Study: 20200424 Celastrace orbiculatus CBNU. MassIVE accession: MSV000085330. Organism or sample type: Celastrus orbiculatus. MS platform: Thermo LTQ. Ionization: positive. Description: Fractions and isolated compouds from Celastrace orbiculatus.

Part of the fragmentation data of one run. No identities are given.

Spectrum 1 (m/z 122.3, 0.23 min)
BEGIN PEAKS
(101.8 | 100)
(109.9 | 11)
(110.7 | 22)
END PEAKS

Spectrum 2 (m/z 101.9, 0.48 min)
BEGIN PEAKS
(81.4 | 76)
(90.3 | 100)
(99.1 | 11)
END PEAKS

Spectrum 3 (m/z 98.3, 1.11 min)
BEGIN PEAKS
(88.8 | 10)
(89.4 | 70)
(98.3 | 100)
END PEAKS

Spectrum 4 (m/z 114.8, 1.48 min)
BEGIN PEAKS
(68.8 | 11)
(72.9 | 12)
(73.9 | 8)
(82.8 | 19)
(86.9 | 10)
(93.5 | 12)
(94.3 | 20)
(95.9 | 6)
(96.9 | 100)
(102.4 | 9)
(103.3 | 12)
END PEAKS

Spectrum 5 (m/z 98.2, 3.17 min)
BEGIN PEAKS
(88.8 | 19)
(89.4 | 84)
(98.2 | 100)
END PEAKS

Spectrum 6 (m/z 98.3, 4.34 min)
BEGIN PEAKS
(88.8 | 22)
(89.4 | 95)
(98.2 | 100)
END PEAKS

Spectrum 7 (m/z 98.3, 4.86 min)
BEGIN PEAKS
(88.7 | 16)
(89.4 | 88)
(98.3 | 100)
END PEAKS

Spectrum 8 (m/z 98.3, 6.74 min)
BEGIN PEAKS
(88.8 | 10)
(89.4 | 72)
(98.3 | 100)
END PEAKS

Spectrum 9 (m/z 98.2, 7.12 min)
BEGIN PEAKS
(88.8 | 12)
(89.4 | 98)
(98.3 | 100)
END PEAKS

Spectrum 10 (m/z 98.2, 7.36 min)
BEGIN PEAKS
(89.2 | 100)
(98.4 | 80)
END PEAKS

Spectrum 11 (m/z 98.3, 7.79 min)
BEGIN PEAKS
(88.8 | 15)
(89.4 | 82)
(98.3 | 100)
END PEAKS

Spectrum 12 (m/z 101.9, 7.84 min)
BEGIN PEAKS
(81.4 | 74)
(90.3 | 100)
(99.1 | 10)
END PEAKS

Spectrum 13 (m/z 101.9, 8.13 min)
BEGIN PEAKS
(81.4 | 87)
(90.3 | 100)
(99.2 | 11)
END PEAKS

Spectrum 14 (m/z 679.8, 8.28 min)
BEGIN PEAKS
(209.1 | 5)
(336.2 | 6)
(435.5 | 17)
(436.5 | 6)
(643.6 | 4)
(661.6 | 100)
(662.7 | 37)
END PEAKS

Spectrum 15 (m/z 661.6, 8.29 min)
BEGIN PEAKS
(209.1 | 7)
(210.1 | 11)
(309.3 | 7)
(326.4 | 30)
(336.3 | 29)
(337.3 | 22)
(417.5 | 6)
(434.7 | 6)
(435.4 | 25)
(436.4 | 46)
(437.5 | 5)
(452.5 | 75)
(453.5 | 17)
(535.6 | 5)
(561.7 | 12)
(562.6 | 65)
(563.6 | 9)
(643.6 | 100)
(644.6 | 26)
END PEAKS

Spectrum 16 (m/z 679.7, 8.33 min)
BEGIN PEAKS
(336.3 | 6)
(435.4 | 18)
(436.5 | 7)
(452.5 | 4)
(643.7 | 4)
(661.7 | 100)
(662.6 | 33)
END PEAKS

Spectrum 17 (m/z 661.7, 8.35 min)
BEGIN PEAKS
(209.1 | 9)
(210.0 | 10)
(226.1 | 6)
(309.3 | 4)
(326.4 | 33)
(336.3 | 29)
(337.3 | 19)
(435.4 | 28)
(436.4 | 42)
(437.6 | 8)
(452.5 | 86)
(453.5 | 17)
(544.4 | 5)
(561.6 | 13)
(562.5 | 57)
(563.6 | 17)
(643.6 | 100)
(644.7 | 27)
END PEAKS

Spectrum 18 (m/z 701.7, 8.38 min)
BEGIN PEAKS
(457.5 | 1)
(458.5 | 1)
(493.6 | 1)
(591.7 | 1)
(592.8 | 1)
(657.7 | 2)
(658.7 | 1)
(683.6 | 11)
(684.7 | 9)
(701.6 | 100)
END PEAKS

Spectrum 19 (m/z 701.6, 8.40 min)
BEGIN PEAKS
(457.4 | 1)
(493.5 | 1)
(591.7 | 2)
(592.7 | 1)
(657.7 | 2)
(658.7 | 1)
(683.6 | 11)
(684.7 | 6)
(701.6 | 100)
END PEAKS

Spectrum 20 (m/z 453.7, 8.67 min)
BEGIN PEAKS
(210.1 | 6)
(337.3 | 7)
(340.4 | 11)
(389.9 | 17)
(390.6 | 8)
(444.6 | 100)
(445.5 | 9)
END PEAKS

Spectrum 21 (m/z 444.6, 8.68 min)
BEGIN PEAKS
(209.1 | 12)
(210.1 | 21)
(226.2 | 17)
(227.2 | 7)
(331.5 | 33)
(332.4 | 7)
(336.3 | 21)
(337.3 | 17)
(340.4 | 6)
(381.1 | 35)
(382.0 | 5)
(386.0 | 4)
(395.0 | 56)
(434.5 | 4)
(435.5 | 100)
(436.1 | 57)
END PEAKS

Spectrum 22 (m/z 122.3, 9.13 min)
BEGIN PEAKS
(80.7 | 6)
(101.9 | 100)
(104.8 | 4)
(110.0 | 11)
(110.7 | 19)
END PEAKS

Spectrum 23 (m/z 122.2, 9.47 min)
BEGIN PEAKS
(78.9 | 6)
(80.8 | 11)
(100.9 | 7)
(101.8 | 100)
(104.9 | 7)
(109.9 | 10)
(110.7 | 23)
END PEAKS

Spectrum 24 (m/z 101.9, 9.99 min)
BEGIN PEAKS
(81.3 | 74)
(90.2 | 100)
(99.3 | 10)
END PEAKS

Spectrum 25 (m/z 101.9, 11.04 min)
BEGIN PEAKS
(81.4 | 93)
(90.3 | 100)
(99.2 | 10)
END PEAKS

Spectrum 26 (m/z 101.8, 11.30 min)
BEGIN PEAKS
(81.4 | 86)
(90.3 | 100)
(99.1 | 12)
END PEAKS

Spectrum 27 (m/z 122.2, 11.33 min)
BEGIN PEAKS
(78.9 | 6)
(80.8 | 11)
(100.9 | 4)
(101.9 | 100)
(104.9 | 9)
(109.9 | 9)
(110.8 | 16)
END PEAKS

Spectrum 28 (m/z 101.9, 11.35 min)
BEGIN PEAKS
(81.4 | 97)
(90.3 | 100)
(99.1 | 10)
END PEAKS

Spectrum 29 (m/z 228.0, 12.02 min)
BEGIN PEAKS
(175.1 | 33)
(186.9 | 100)
(193.0 | 57)
(210.2 | 28)
(211.2 | 43)
END PEAKS

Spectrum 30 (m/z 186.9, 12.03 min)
BEGIN PEAKS
(96.8 | 19)
(114.8 | 51)
(124.8 | 49)
(135.8 | 5)
(140.9 | 12)
(142.8 | 42)
(145.8 | 100)
(163.8 | 20)
END PEAKS

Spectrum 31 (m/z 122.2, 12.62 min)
BEGIN PEAKS
(78.9 | 6)
(80.9 | 10)
(101.9 | 100)
(104.8 | 8)
(109.9 | 8)
(110.7 | 20)
END PEAKS

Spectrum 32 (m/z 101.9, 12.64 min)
BEGIN PEAKS
(81.4 | 89)
(90.3 | 100)
(99.2 | 16)
END PEAKS

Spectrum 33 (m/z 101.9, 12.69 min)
BEGIN PEAKS
(81.4 | 78)
(90.3 | 100)
(99.2 | 12)
END PEAKS

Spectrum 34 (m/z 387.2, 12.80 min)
BEGIN PEAKS
(118.9 | 18)
(126.9 | 29)
(137.0 | 7)
(144.9 | 15)
(203.1 | 4)
(233.1 | 19)
(245.1 | 16)
(263.1 | 57)
(265.1 | 30)
(281.2 | 100)
(369.3 | 26)
END PEAKS

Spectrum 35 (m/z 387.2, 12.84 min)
BEGIN PEAKS
(118.8 | 16)
(126.9 | 24)
(137.0 | 7)
(144.9 | 7)
(203.0 | 5)
(233.1 | 14)
(245.1 | 13)
(263.1 | 55)
(265.1 | 24)
(281.1 | 100)
(369.3 | 32)
END PEAKS

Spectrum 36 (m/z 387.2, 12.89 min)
BEGIN PEAKS
(119.0 | 20)
(126.9 | 28)
(137.0 | 6)
(145.0 | 8)
(203.1 | 6)
(233.1 | 15)
(245.1 | 14)
(263.0 | 55)
(265.2 | 30)
(281.1 | 100)
(369.3 | 28)
END PEAKS

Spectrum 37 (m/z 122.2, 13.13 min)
BEGIN PEAKS
(78.9 | 7)
(80.8 | 17)
(101.0 | 4)
(101.9 | 100)
(104.9 | 10)
(109.8 | 6)
(110.7 | 33)
END PEAKS

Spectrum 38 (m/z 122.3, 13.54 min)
BEGIN PEAKS
(80.9 | 11)
(101.9 | 100)
(104.9 | 6)
(110.1 | 8)
(110.8 | 17)
END PEAKS

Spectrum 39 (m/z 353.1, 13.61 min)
BEGIN PEAKS
(215.1 | 7)
(233.1 | 47)
(251.1 | 100)
(293.1 | 63)
(311.1 | 20)
(335.1 | 30)
END PEAKS

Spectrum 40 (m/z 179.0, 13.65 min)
BEGIN PEAKS
(92.9 | 13)
(107.0 | 19)
(120.9 | 17)
(123.0 | 5)
(132.9 | 31)
(134.9 | 11)
(137.0 | 5)
(160.9 | 100)
END PEAKS
